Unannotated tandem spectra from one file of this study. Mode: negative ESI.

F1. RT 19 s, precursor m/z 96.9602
over 30% | 96.9602
up to 10% | 80.0016 89.0244 93.0207

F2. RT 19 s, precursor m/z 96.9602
over 30% | 96.9603 78.9591

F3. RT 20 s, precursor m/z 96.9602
over 30% | 78.9591 96.9603

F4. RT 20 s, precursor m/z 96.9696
over 30% | 96.9696 78.9591

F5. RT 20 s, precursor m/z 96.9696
over 30% | 96.9697 78.9591

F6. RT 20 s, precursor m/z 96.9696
over 30% | 78.9590 96.9695
up to 10% | 79.9574

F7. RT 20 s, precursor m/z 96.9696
over 30% | 96.9695 78.9590

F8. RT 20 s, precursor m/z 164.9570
over 30% | 96.9699
10 to 30% | 96.9606 78.9591
up to 10% | 164.9584 136.9397 146.9467

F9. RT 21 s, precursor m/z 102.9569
over 30% | 44.9982 102.9569

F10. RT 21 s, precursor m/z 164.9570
over 30% | 96.9698 96.9605
10 to 30% | 78.9590
up to 10% | 164.9583 136.9396

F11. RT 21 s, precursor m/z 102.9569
over 30% | 102.9568
10 to 30% | 44.9982

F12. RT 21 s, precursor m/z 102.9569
over 30% | 102.9568
10 to 30% | 44.9982
